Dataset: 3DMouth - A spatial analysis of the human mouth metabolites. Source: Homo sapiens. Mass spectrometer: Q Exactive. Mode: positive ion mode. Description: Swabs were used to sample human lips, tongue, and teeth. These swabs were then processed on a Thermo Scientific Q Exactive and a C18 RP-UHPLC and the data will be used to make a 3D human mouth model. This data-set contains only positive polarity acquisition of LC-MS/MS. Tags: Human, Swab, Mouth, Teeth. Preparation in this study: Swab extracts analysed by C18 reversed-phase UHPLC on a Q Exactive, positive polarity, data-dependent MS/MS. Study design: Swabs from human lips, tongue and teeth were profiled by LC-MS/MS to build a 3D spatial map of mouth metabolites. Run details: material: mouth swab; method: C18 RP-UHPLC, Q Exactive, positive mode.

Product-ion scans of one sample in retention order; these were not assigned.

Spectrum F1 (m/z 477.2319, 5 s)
large [above 50% of base peak]: m/z 155.072
medium [10-50%]: m/z 173.083,217.110
small [below 10%]: m/z 111.045,313.987,389.190

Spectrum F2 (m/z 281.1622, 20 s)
large [above 50% of base peak]: m/z 245.186
medium [10-50%]: m/z 114.092,158.117,246.189
small [below 10%]: m/z 219.076

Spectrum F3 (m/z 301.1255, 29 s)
large [above 50% of base peak]: m/z 301.125
medium [10-50%]: m/z 102.093,202.110
small [below 10%]: m/z 171.816,247.940

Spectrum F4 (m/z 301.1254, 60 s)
large [above 50% of base peak]: m/z 301.125
medium [10-50%]: m/z 102.092
small [below 10%]: m/z 95.862,123.118,155.071

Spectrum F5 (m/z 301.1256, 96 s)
large [above 50% of base peak]: m/z 301.125
medium [10-50%]: m/z 89.061
small [below 10%]: m/z 89.056,97.853,181.059,224.995

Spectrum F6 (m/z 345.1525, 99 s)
large [above 50% of base peak]: m/z 345.152
medium [10-50%]: m/z 155.072
small [below 10%]: m/z 97.882,173.082,211.975,245.131,250.941,271.057

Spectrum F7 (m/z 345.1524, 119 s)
large [above 50% of base peak]: m/z 345.152
medium [10-50%]: m/z 155.071
small [below 10%]: m/z 89.061,123.093,132.898,133.088,140.069,173.082,224.065,294.880,327.204

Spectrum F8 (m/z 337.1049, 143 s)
large [above 50% of base peak]: m/z 161.068
medium [10-50%]: m/z 199.050
small [below 10%]: m/z 105.891,173.024,199.033,276.983

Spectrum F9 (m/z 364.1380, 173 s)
large [above 50% of base peak]: m/z 364.138
medium [10-50%]: m/z 188.082,347.118
small [below 10%]: m/z 89.061,108.042,149.025,155.072,173.070,173.084,180.046,182.094,247.037,318.797

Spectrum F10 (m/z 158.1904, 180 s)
large [above 50% of base peak]: m/z 125.003,128.951,146.961,158.190
medium [10-50%]: m/z 88.969,90.948,97.008,106.992,113.964,125.961,135.945,153.956
small [below 10%]: m/z 78.998,105.935,106.981,107.951,108.958,114.092,123.945,131.974

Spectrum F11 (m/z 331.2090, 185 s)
large [above 50% of base peak]: m/z 331.209
medium [10-50%]: m/z 149.061
small [below 10%]: m/z 79.101,87.872,137.083,140.818,163.154,169.145

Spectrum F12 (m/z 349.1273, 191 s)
large [above 50% of base peak]: m/z 349.127
medium [10-50%]: m/z 173.068
small [below 10%]: m/z 90.978,174.072,199.048

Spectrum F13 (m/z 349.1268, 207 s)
large [above 50% of base peak]: m/z 349.127
medium [10-50%]: m/z 173.071
small [below 10%]: m/z 90.978,182.211,233.120,315.002

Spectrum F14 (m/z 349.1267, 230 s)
large [above 50% of base peak]: m/z 349.127
medium [10-50%]: m/z 90.978
small [below 10%]: m/z 75.919,90.973,154.989,173.070,199.050

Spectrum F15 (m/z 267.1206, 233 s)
large [above 50% of base peak]: m/z 267.125
medium [10-50%]: m/z 220.909
small [below 10%]: m/z 81.071,89.061,109.103,132.919,136.063,172.979,199.135,220.889

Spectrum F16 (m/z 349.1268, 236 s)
large [above 50% of base peak]: m/z 349.127
medium [10-50%]: m/z 90.978,173.071
small [below 10%]: m/z 101.061,155.072

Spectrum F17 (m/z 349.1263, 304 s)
large [above 50% of base peak]: m/z 349.127
medium [10-50%]: m/z 90.978,173.071
small [below 10%]: m/z 157.937

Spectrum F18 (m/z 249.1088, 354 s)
large [above 50% of base peak]: m/z 79.055,81.071,94.996,95.086,107.086,111.082,123.118,125.092,193.063

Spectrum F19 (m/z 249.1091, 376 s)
large [above 50% of base peak]: m/z 81.071,111.046,125.091,133.066,191.181,193.062,226.045,226.955,233.192
medium [10-50%]: m/z 111.118,121.102,138.911

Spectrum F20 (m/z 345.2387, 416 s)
large [above 50% of base peak]: m/z 345.237
small [below 10%]: m/z 80.949,81.071,87.045,90.978,91.076,95.087,123.932,151.089,173.083,283.162,283.230,299.200

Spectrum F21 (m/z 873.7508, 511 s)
large [above 50% of base peak]: m/z 200.237
medium [10-50%]: m/z 201.241,270.315
small [below 10%]: m/z 103.077

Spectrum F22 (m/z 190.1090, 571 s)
large [above 50% of base peak]: m/z 149.084,190.111
medium [10-50%]: m/z 80.050,107.061,108.056,109.076,110.071,111.079,122.071,124.087,134.071,148.087,150.091,150.104,151.099,163.100,173.082
small [below 10%]: m/z 81.046,83.061,95.062,97.076,111.093,112.087,121.076,132.056,136.088,147.068,175.098

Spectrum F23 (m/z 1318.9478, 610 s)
large [above 50% of base peak]: m/z 1318.936
medium [10-50%]: m/z 103.076
small [below 10%]: m/z 78.032,89.061,95.017,104.080,112.088,131.088,147.104,309.283,352.165,375.141,485.275,1035.694,1036.690,1149.822,1207.637

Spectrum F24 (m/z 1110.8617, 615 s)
large [above 50% of base peak]: m/z 283.263,309.278
medium [10-50%]: m/z 103.076,284.266,310.281
small [below 10%]: m/z 95.086

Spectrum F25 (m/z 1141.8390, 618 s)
large [above 50% of base peak]: m/z 1141.829
small [below 10%]: m/z 89.061,103.076,147.103,309.284,310.287,311.289,859.574,860.581

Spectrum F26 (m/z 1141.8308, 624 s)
large [above 50% of base peak]: m/z 1141.830
small [below 10%]: m/z 89.061,95.017,103.076,147.103,309.284,310.282,311.291,859.575,860.580

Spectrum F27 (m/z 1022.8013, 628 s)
large [above 50% of base peak]: m/z 283.263,309.278
medium [10-50%]: m/z 103.077,284.266,310.282
small [below 10%]: m/z 89.061,147.101,1022.810

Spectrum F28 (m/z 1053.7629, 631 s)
large [above 50% of base peak]: m/z 1053.778
medium [10-50%]: m/z 103.076
small [below 10%]: m/z 89.061,91.059,95.017,147.049,147.103,225.046,299.067,771.523

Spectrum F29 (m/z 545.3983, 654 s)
large [above 50% of base peak]: m/z 200.237
medium [10-50%]: m/z 201.240,270.315
small [below 10%]: m/z 271.319
